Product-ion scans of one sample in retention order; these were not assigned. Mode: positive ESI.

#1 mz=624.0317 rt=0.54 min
- 393.969:3
- 413.976:2
- 455.985:3
- 475.992:3
- 477.987:4
- 540.005:12
- 558.014:5
- 622.029:100
- 624.032:3

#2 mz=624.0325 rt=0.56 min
- 393.969:3
- 413.975:2
- 475.992:3
- 477.987:5
- 540.005:13
- 558.014:4
- 622.029:100

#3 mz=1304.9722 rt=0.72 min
- 386.805:6
- 537.919:6
- 551.241:8
- 637.962:6
- 640.997:6
- 681.946:8
- 683.945:21
- 685.948:8
- 694.965:7
- 701.956:100
- 702.067:6
- 702.965:14
- 703.043:7
- 703.957:62
- 704.946:16
- 705.008:5
- 711.951:27
- 713.952:8
- 724.968:7
- 901.726:6
- 1156.686:6
- 1304.967:17

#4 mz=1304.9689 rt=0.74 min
- 192.949:5
- 473.895:5
- 539.982:4
- 546.263:5
- 647.945:6
- 661.930:5
- 683.949:14
- 684.948:5
- 685.942:13
- 701.958:100
- 702.042:7
- 702.195:5
- 702.962:17
- 703.958:45
- 704.959:5
- 711.956:17
- 712.020:5
- 713.944:10
- 722.984:7
- 831.594:5
- 1098.697:5
- 1304.976:13

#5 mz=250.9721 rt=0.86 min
- 81.918:11
- 111.967:9
- 113.963:19
- 114.963:14
- 115.959:100
- 116.960:10
- 117.962:10
- 117.990:8
- 133.926:8
- 133.969:18
- 146.069:9
- 152.947:8
- 153.020:9
- 177.931:9
- 184.965:11
- 191.114:10
- 198.922:12
- 202.969:8
- 208.942:12
- 209.940:9
- 220.950:9
- 225.987:9

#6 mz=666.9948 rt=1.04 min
- 184.900:3
- 229.916:3
- 287.952:3
- 290.996:3
- 292.963:3
- 393.964:6
- 398.357:3
- 455.980:4
- 477.986:5
- 482.834:3
- 519.990:3
- 540.002:15
- 540.997:5
- 558.014:3
- 602.018:3
- 621.644:3
- 622.027:100
- 622.101:6
- 622.163:3
- 623.032:19
- 623.132:3
- 624.042:6

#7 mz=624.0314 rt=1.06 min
- 393.970:3
- 455.985:2
- 475.993:3
- 477.987:5
- 540.005:11
- 558.015:4
- 622.029:100
- 624.030:2

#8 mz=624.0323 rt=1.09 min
- 393.969:3
- 455.985:2
- 475.991:3
- 477.987:5
- 540.004:11
- 558.015:4
- 622.029:100
- 624.031:2

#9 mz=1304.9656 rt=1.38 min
- 365.397:8
- 496.748:8
- 513.303:7
- 524.897:8
- 582.009:8
- 619.938:8
- 622.021:15
- 630.657:7
- 637.946:7
- 680.423:9
- 681.960:11
- 684.943:11
- 685.951:8
- 687.941:9
- 701.961:100
- 702.964:49
- 703.955:89
- 704.962:10
- 711.954:28
- 713.934:11
- 793.722:9
- 1304.970:11

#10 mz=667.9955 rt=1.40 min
- 209.955:5
- 252.922:5
- 265.029:5
- 285.036:6
- 320.892:5
- 329.950:5
- 374.131:5
- 416.950:5
- 426.457:6
- 533.113:5
- 536.915:5
- 540.001:15
- 540.043:6
- 582.019:5
- 622.027:100
- 623.031:31
- 624.039:7
- 625.021:7
- 626.531:5
- 629.200:6
- 636.832:6
- 650.473:5

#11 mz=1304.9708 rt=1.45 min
- 516.501:7
- 602.519:9
- 602.841:7
- 618.007:7
- 622.026:15
- 622.125:8
- 663.947:6
- 664.003:8
- 669.536:10
- 683.947:16
- 685.954:16
- 686.959:7
- 701.960:100
- 702.962:22
- 703.958:47
- 706.326:6
- 711.956:15
- 713.952:8
- 724.974:12
- 836.733:8
- 960.858:7
- 1304.969:12

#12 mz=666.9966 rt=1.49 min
- 268.851:6
- 270.922:7
- 279.888:6
- 325.176:6
- 371.108:8
- 371.958:6
- 376.021:6
- 407.819:7
- 410.215:6
- 415.978:6
- 431.739:6
- 455.980:7
- 494.788:7
- 497.999:6
- 506.829:6
- 539.990:12
- 602.032:10
- 622.030:100
- 622.142:6
- 623.025:18
- 624.017:6
- 648.493:7

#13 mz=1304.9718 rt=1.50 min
- 158.961:8
- 453.988:10
- 511.220:9
- 541.461:12
- 580.313:9
- 622.023:8
- 623.236:9
- 647.901:8
- 663.978:8
- 681.939:10
- 683.940:27
- 701.958:100
- 702.085:8
- 702.952:30
- 703.961:39
- 711.953:18
- 712.954:26
- 714.968:8
- 964.689:8
- 982.601:9
- 1043.278:9
- 1304.975:35

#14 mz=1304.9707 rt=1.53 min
- 125.034:6
- 521.319:8
- 547.514:6
- 547.705:9
- 582.020:9
- 602.020:7
- 681.977:6
- 683.288:7
- 683.944:37
- 684.020:7
- 701.958:100
- 702.962:21
- 703.956:30
- 704.964:20
- 705.396:7
- 711.959:12
- 712.934:6
- 713.954:13
- 750.609:7
- 753.935:6
- 942.804:7
- 1304.987:25

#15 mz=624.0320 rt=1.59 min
- 331.952:2
- 393.968:3
- 455.987:3
- 475.991:3
- 477.988:5
- 540.004:12
- 558.015:4
- 622.029:100
- 624.032:2

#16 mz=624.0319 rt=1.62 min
- 393.969:3
- 413.975:2
- 415.972:2
- 455.986:3
- 475.991:3
- 477.988:6
- 540.004:12
- 558.015:5
- 622.029:100

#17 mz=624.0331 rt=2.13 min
- 331.953:2
- 393.970:4
- 415.971:2
- 455.987:3
- 475.992:4
- 477.988:6
- 540.004:12
- 558.015:5
- 622.029:100

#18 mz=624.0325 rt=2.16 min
- 331.953:2
- 393.969:4
- 413.976:2
- 415.971:2
- 455.987:3
- 475.992:3
- 477.988:6
- 540.005:11
- 558.016:5
- 622.028:100
- 624.031:2

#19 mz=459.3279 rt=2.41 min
- 115.978:13
- 116.971:9
- 117.958:9
- 134.980:10
- 143.001:9
- 150.136:10
- 156.983:10
- 181.085:11
- 189.008:12
- 190.000:9
- 198.948:10
- 224.922:10
- 243.906:13
- 254.010:9
- 332.979:9
- 338.207:20
- 411.686:9
- 412.207:10
- 457.351:16
- 457.417:12
- 457.459:13
- 459.327:100

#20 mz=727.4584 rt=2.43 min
- 117.094:12
- 129.091:9
- 144.076:10
- 155.098:13
- 172.987:9
- 191.065:10
- 199.202:15
- 200.147:10
- 209.112:11
- 214.161:10
- 242.081:12
- 264.198:9
- 272.196:12
- 281.173:9
- 307.135:9
- 409.278:9
- 429.276:11
- 450.809:10
- 454.361:10
- 647.456:10
- 672.802:12
- 727.459:100

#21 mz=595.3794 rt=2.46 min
- 97.903:4
- 133.086:5
- 143.072:4
- 156.075:4
- 166.091:4
- 170.092:4
- 174.019:4
- 175.064:4
- 177.109:7
- 187.096:4
- 189.081:4
- 200.006:5
- 200.098:5
- 209.118:4
- 230.110:6
- 235.029:4
- 243.125:4
- 269.272:4
- 333.302:4
- 335.124:5
- 447.901:5
- 595.379:100

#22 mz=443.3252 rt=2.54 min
- 99.964:4
- 116.967:4
- 140.012:5
- 150.063:5
- 159.959:5
- 173.047:5
- 204.001:5
- 206.919:5
- 228.111:5
- 228.889:4
- 271.082:5
- 277.101:15
- 279.891:6
- 297.098:5
- 297.166:4
- 330.198:5
- 332.822:5
- 377.178:5
- 381.690:4
- 411.915:5
- 441.307:4
- 443.327:100

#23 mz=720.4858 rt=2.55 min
- 87.058:10
- 144.071:11
- 178.116:13
- 183.057:11
- 205.073:11
- 218.130:10
- 226.071:10
- 243.127:12
- 243.230:11
- 251.811:12
- 253.185:10
- 275.858:11
- 289.151:11
- 295.168:12
- 301.213:11
- 393.207:12
- 408.746:12
- 434.141:10
- 441.287:13
- 455.241:11
- 673.092:12
- 720.488:100

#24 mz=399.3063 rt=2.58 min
- 98.963:4
- 115.962:17
- 116.974:5
- 117.958:9
- 119.957:6
- 121.966:3
- 126.960:3
- 126.994:5
- 131.962:5
- 133.974:4
- 170.993:4
- 176.990:6
- 200.992:5
- 217.103:3
- 227.924:3
- 247.931:4
- 276.976:3
- 287.953:3
- 301.156:3
- 311.289:3
- 395.967:6
- 399.307:100

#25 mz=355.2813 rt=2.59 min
- 109.048:7
- 112.990:8
- 121.100:15
- 125.061:7
- 133.973:7
- 155.017:8
- 199.027:7
- 203.046:8
- 210.878:7
- 215.177:8
- 254.138:7
- 261.067:7
- 267.173:7
- 286.168:6
- 289.804:8
- 299.118:7
- 301.797:8
- 311.224:6
- 313.223:6
- 328.843:7
- 336.179:8
- 355.281:100

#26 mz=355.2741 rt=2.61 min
- 93.075:7
- 115.963:22
- 116.963:7
- 126.964:7
- 139.040:7
- 148.964:7
- 149.027:7
- 167.021:8
- 178.006:7
- 184.981:7
- 188.903:8
- 213.014:7
- 225.103:7
- 228.047:7
- 229.114:7
- 238.150:7
- 243.195:7
- 245.114:8
- 278.827:7
- 279.847:9
- 289.800:8
- 355.274:100

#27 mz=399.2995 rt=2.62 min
- 115.962:26
- 117.958:23
- 119.956:8
- 126.964:10
- 131.958:8
- 143.981:8
- 149.982:7
- 167.998:7
- 170.988:6
- 172.988:7
- 176.982:10
- 201.020:8
- 243.936:7
- 254.923:6
- 260.014:6
- 290.920:7
- 300.960:6
- 329.950:6
- 348.991:6
- 353.950:8
- 375.949:6
- 399.299:100

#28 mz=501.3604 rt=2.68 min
- 148.039:6
- 151.093:6
- 161.039:8
- 162.899:6
- 175.051:7
- 192.039:6
- 194.972:6
- 201.141:6
- 204.095:7
- 212.107:7
- 267.943:7
- 314.204:6
- 333.091:7
- 343.123:6
- 356.000:6
- 357.208:6
- 370.149:6
- 430.268:6
- 495.169:7
- 499.342:8
- 499.384:12
- 501.361:100

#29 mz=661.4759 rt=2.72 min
- 117.092:2
- 141.163:3
- 166.090:4
- 175.130:3
- 177.110:4
- 186.128:3
- 199.087:3
- 199.203:3
- 295.091:3
- 317.190:3
- 403.218:3
- 445.274:3
- 453.348:2
- 471.213:3
- 495.256:3
- 658.102:4
- 658.436:3
- 658.771:3
- 659.412:5
- 659.501:5
- 659.910:6
- 661.477:100

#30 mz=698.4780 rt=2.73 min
- 117.088:5
- 133.090:8
- 141.162:13
- 144.076:7
- 166.086:7
- 177.110:7
- 185.186:6
- 199.092:5
- 199.199:8
- 200.210:6
- 228.167:6
- 233.171:7
- 243.118:5
- 289.159:4
- 301.270:4
- 359.196:5
- 375.232:4
- 462.272:4
- 683.938:5
- 695.468:8
- 696.463:8
- 698.480:100

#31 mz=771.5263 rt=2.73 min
- 117.091:10
- 133.084:13
- 141.161:16
- 175.097:8
- 175.133:9
- 177.108:14
- 199.200:12
- 221.160:7
- 242.187:9
- 257.188:12
- 317.192:6
- 361.228:6
- 387.233:10
- 395.315:6
- 501.421:6
- 503.315:6
- 563.368:7
- 650.428:6
- 694.479:6
- 769.543:8
- 769.854:7
- 771.526:100

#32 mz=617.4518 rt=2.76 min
- 125.992:4
- 147.097:4
- 177.107:6
- 205.144:4
- 239.147:4
- 311.952:4
- 317.188:4
- 331.949:5
- 347.195:5
- 371.235:5
- 393.964:9
- 455.981:6
- 475.988:7
- 477.984:6
- 540.001:27
- 558.010:10
- 614.750:5
- 615.071:4
- 615.394:9
- 615.460:5
- 615.887:5
- 617.453:100

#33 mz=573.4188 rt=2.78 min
- 133.082:3
- 158.938:2
- 160.055:1
- 165.099:1
- 175.057:1
- 182.065:1
- 195.114:1
- 221.813:1
- 271.066:1
- 283.260:1
- 329.181:2
- 363.314:1
- 387.231:1
- 411.172:2
- 414.266:1
- 431.912:1
- 570.703:3
- 571.353:6
- 571.397:2
- 571.848:2
- 573.419:100

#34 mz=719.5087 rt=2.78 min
- 117.086:5
- 124.080:3
- 133.085:4
- 141.160:3
- 175.126:3
- 177.107:9
- 199.205:3
- 221.132:3
- 227.126:2
- 233.165:3
- 240.225:2
- 257.240:3
- 258.245:2
- 331.196:2
- 395.302:2
- 621.397:2
- 710.405:2
- 716.794:5
- 717.127:8
- 717.460:5
- 717.801:4
- 719.509:100

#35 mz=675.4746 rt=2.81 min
- 117.085:2
- 119.105:2
- 133.082:4
- 134.086:2
- 144.073:2
- 173.112:2
- 175.127:2
- 177.104:4
- 180.094:2
- 185.145:2
- 191.017:2
- 191.119:2
- 199.085:2
- 199.198:2
- 256.186:2
- 373.219:2
- 375.172:2
- 449.321:2
- 672.488:2
- 672.813:2
- 673.492:2
- 675.476:100

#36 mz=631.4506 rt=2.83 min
- 117.085:1
- 124.078:2
- 133.081:3
- 141.158:2
- 146.088:2
- 175.125:3
- 177.106:3
- 192.140:1
- 207.029:1
- 221.127:1
- 257.232:1
- 317.176:2
- 359.192:1
- 475.255:1
- 511.306:1
- 628.483:1
- 629.069:2
- 629.393:2
- 629.454:1
- 629.556:2
- 629.742:2
- 631.452:100

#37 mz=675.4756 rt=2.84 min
- 117.083:10
- 133.081:16
- 141.158:9
- 166.083:8
- 175.127:9
- 177.110:10
- 191.122:7
- 199.087:13
- 219.154:8
- 221.129:9
- 235.170:10
- 250.178:9
- 332.203:8
- 417.229:15
- 445.258:9
- 505.305:8
- 613.355:10
- 621.395:9
- 672.100:8
- 672.776:8
- 673.122:9
- 675.473:100

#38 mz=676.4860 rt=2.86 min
- 117.091:3
- 133.088:5
- 141.167:10
- 144.076:3
- 151.086:4
- 175.134:5
- 177.114:7
- 199.214:6
- 206.160:3
- 247.049:3
- 250.187:6
- 309.193:3
- 373.219:3
- 429.285:3
- 437.925:3
- 673.134:4
- 673.800:4
- 673.947:3
- 674.113:9
- 674.448:19
- 674.784:11
- 676.486:100

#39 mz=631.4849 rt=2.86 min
- 117.094:11
- 131.107:7
- 133.088:10
- 141.167:5
- 158.099:5
- 159.105:5
- 177.117:18
- 185.188:5
- 199.206:6
- 249.054:5
- 272.703:6
- 343.218:8
- 419.236:5
- 590.405:5
- 628.533:6
- 628.571:8
- 628.762:10
- 629.099:6
- 629.431:10
- 629.513:8
- 629.761:10
- 631.484:100

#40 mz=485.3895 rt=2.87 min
- 139.033:7
- 151.107:7
- 161.049:7
- 171.033:7
- 172.998:8
- 183.057:8
- 212.243:7
- 224.197:8
- 249.029:8
- 279.319:8
- 292.075:7
- 294.960:6
- 319.117:8
- 328.111:7
- 329.996:7
- 353.186:7
- 357.424:8
- 436.528:7
- 439.340:13
- 440.374:8
- 483.396:9
- 485.387:100

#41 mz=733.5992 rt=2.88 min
- 113.139:5
- 117.100:8
- 124.090:6
- 131.084:4
- 133.096:4
- 177.126:9
- 191.139:6
- 199.112:4
- 200.222:5
- 221.152:5
- 227.140:5
- 235.193:7
- 294.228:4
- 309.235:5
- 317.220:4
- 375.258:6
- 673.522:5
- 711.542:4
- 715.495:4
- 731.621:7
- 731.881:10
- 733.599:100

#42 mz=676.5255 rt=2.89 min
- 103.082:3
- 117.100:7
- 133.096:10
- 177.126:8
- 188.119:3
- 199.218:4
- 330.222:4
- 331.242:4
- 359.233:4
- 373.251:3
- 387.261:4
- 404.259:3
- 417.280:4
- 418.290:3
- 445.312:4
- 531.413:4
- 673.829:6
- 674.160:8
- 674.490:18
- 674.831:14
- 675.010:4
- 676.528:100

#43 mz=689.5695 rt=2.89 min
- 117.099:4
- 144.093:2
- 147.113:3
- 175.147:2
- 177.126:4
- 189.167:2
- 195.125:1
- 199.110:1
- 199.225:2
- 221.156:2
- 272.216:2
- 317.223:2
- 375.234:2
- 419.255:1
- 483.835:1
- 593.388:2
- 675.511:2
- 680.517:2
- 686.611:2
- 687.514:8
- 687.853:7
- 689.572:100

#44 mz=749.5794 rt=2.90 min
- 117.098:8
- 133.097:12
- 147.112:7
- 171.188:6
- 177.127:20
- 199.113:6
- 199.223:8
- 221.161:8
- 227.197:6
- 279.224:6
- 286.235:6
- 308.247:9
- 323.252:7
- 352.277:5
- 373.249:6
- 395.347:7
- 745.875:7
- 745.894:6
- 746.232:5
- 747.219:6
- 747.616:34
- 749.579:100

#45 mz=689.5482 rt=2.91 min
- 117.095:3
- 133.093:6
- 141.170:2
- 151.092:3
- 175.141:3
- 177.121:5
- 195.121:2
- 257.258:4
- 272.213:2
- 273.182:3
- 279.214:3
- 287.193:2
- 287.218:2
- 316.243:2
- 403.248:2
- 447.325:3
- 644.783:3
- 686.823:2
- 687.493:10
- 687.555:3
- 687.829:11
- 689.548:100

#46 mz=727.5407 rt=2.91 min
- 102.070:3
- 117.098:3
- 133.091:8
- 141.169:5
- 146.103:3
- 171.184:3
- 177.121:4
- 199.218:3
- 221.172:3
- 243.187:3
- 254.150:3
- 263.199:3
- 272.209:3
- 317.214:4
- 331.221:3
- 461.290:3
- 519.350:3
- 685.467:6
- 686.476:5
- 708.504:3
- 723.514:3
- 727.541:100

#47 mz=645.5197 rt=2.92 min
- 117.096:2
- 133.092:3
- 146.098:2
- 161.119:1
- 175.138:2
- 177.117:3
- 199.107:1
- 199.224:3
- 243.180:2
- 317.208:2
- 345.250:1
- 415.280:2
- 431.282:1
- 463.513:1
- 489.331:2
- 642.544:1
- 642.948:2
- 643.469:7
- 643.798:8
- 643.975:2
- 645.521:100

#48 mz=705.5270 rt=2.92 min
- 117.100:4
- 133.091:8
- 141.168:5
- 147.113:3
- 166.098:5
- 175.145:4
- 188.114:3
- 221.149:3
- 228.179:4
- 233.189:6
- 279.215:3
- 488.347:4
- 551.355:5
- 654.782:4
- 670.995:3
- 679.493:4
- 702.164:8
- 702.512:15
- 702.833:14
- 703.167:10
- 703.564:32
- 705.525:100

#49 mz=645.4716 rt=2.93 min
- 133.083:2
- 141.159:3
- 158.082:2
- 166.083:2
- 177.108:3
- 186.116:2
- 191.121:1
- 205.137:2
- 221.131:1
- 227.115:1
- 233.166:1
- 279.189:1
- 331.203:3
- 357.215:2
- 503.307:1
- 547.328:1
- 563.357:1
- 642.478:2
- 643.410:5
- 643.493:3
- 643.748:2
- 645.472:100

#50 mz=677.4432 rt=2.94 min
- 115.075:5
- 117.091:5
- 133.083:7
- 146.086:5
- 147.096:6
- 151.085:5
- 171.172:5
- 177.110:10
- 199.090:5
- 199.198:6
- 205.138:5
- 279.191:6
- 283.253:6
- 309.206:6
- 317.182:6
- 331.198:6
- 331.227:6
- 387.223:6
- 419.235:5
- 635.388:5
- 675.477:13
- 677.443:100

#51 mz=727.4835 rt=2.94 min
- 117.089:6
- 133.081:5
- 141.158:5
- 144.072:3
- 166.085:3
- 175.128:4
- 177.106:7
- 188.100:3
- 199.196:5
- 202.115:4
- 221.155:4
- 228.164:4
- 250.181:4
- 387.227:4
- 389.230:3
- 403.216:3
- 474.270:4
- 679.438:3
- 685.415:6
- 686.417:4
- 724.477:3
- 727.485:100

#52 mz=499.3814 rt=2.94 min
- 117.959:2
- 132.954:3
- 169.011:2
- 177.106:4
- 191.970:2
- 219.987:2
- 221.889:3
- 234.088:2
- 240.222:2
- 241.231:3
- 256.252:4
- 312.121:2
- 334.201:3
- 362.139:2
- 364.970:2
- 398.077:2
- 409.766:3
- 453.336:3
- 455.294:3
- 496.384:5
- 497.406:4
- 499.380:100

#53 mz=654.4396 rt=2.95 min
- 117.088:5
- 133.082:4
- 166.086:4
- 175.093:3
- 175.126:4
- 177.105:7
- 191.120:3
- 205.132:3
- 213.107:3
- 228.167:3
- 250.173:3
- 257.180:3
- 331.199:4
- 389.236:3
- 393.194:3
- 415.255:3
- 503.304:4
- 510.317:3
- 621.391:5
- 622.410:3
- 630.383:3
- 654.441:100

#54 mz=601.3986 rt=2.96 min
- 117.078:3
- 133.072:2
- 141.146:2
- 144.058:2
- 146.079:2
- 147.084:2
- 157.100:1
- 166.075:2
- 177.095:3
- 215.178:3
- 221.136:2
- 228.143:2
- 272.168:2
- 361.180:1
- 447.240:2
- 491.210:2
- 546.299:1
- 599.356:2
- 601.399:100

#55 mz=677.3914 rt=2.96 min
- 117.078:5
- 133.072:9
- 141.146:7
- 171.153:5
- 177.090:5
- 199.073:7
- 205.118:6
- 210.097:6
- 213.093:5
- 221.116:5
- 228.147:7
- 235.150:7
- 250.152:5
- 273.135:6
- 329.157:5
- 387.195:6
- 505.275:6
- 569.297:6
- 621.341:7
- 675.415:14
- 675.501:5
- 677.393:100

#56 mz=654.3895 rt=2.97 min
- 103.063:5
- 117.078:10
- 133.071:6
- 141.147:7
- 144.061:6
- 147.087:4
- 166.074:4
- 171.161:5
- 177.094:5
- 191.107:5
- 197.054:4
- 199.184:6
- 233.148:5
- 247.020:5
- 255.129:9
- 257.220:9
- 279.171:6
- 311.265:5
- 387.191:4
- 634.683:4
- 652.377:7
- 654.390:100

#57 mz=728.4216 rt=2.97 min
- 117.079:4
- 131.060:3
- 141.150:7
- 171.153:4
- 175.116:4
- 177.094:8
- 199.072:4
- 210.098:3
- 228.146:4
- 243.207:4
- 250.156:5
- 257.221:7
- 315.254:4
- 329.155:3
- 395.276:4
- 685.362:19
- 686.366:7
- 687.363:4
- 725.426:3
- 726.433:8
- 726.746:6
- 728.420:100

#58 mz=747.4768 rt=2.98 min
- 102.056:7
- 133.072:10
- 147.088:6
- 177.092:7
- 199.184:10
- 200.074:5
- 215.177:6
- 221.139:6
- 233.145:5
- 236.149:5
- 239.120:5
- 243.093:5
- 431.222:5
- 503.269:7
- 564.305:5
- 566.264:5
- 743.428:6
- 743.923:9
- 744.433:16
- 744.936:5
- 745.759:14
- 747.479:100

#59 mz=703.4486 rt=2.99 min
- 102.054:3
- 103.063:3
- 117.078:3
- 124.062:3
- 133.073:6
- 134.070:3
- 141.148:5
- 171.151:4
- 177.092:6
- 199.068:3
- 229.189:4
- 249.145:3
- 255.132:3
- 301.178:3
- 311.255:3
- 489.249:3
- 699.404:4
- 699.895:13
- 700.400:15
- 700.896:6
- 701.470:3
- 703.451:100

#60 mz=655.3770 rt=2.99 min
- 117.075:6
- 133.071:8
- 141.148:6
- 177.090:6
- 191.108:5
- 199.178:5
- 219.135:6
- 273.136:6
- 317.154:6
- 327.189:8
- 331.129:5
- 331.166:8
- 373.178:6
- 442.754:5
- 481.209:5
- 487.250:5
- 501.275:5
- 515.287:5
- 653.333:5
- 653.391:11
- 653.695:5
- 655.376:100

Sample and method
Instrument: maXis
Run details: method: aqueous extract, maXis; run type: blank
Dataset: Human dataset
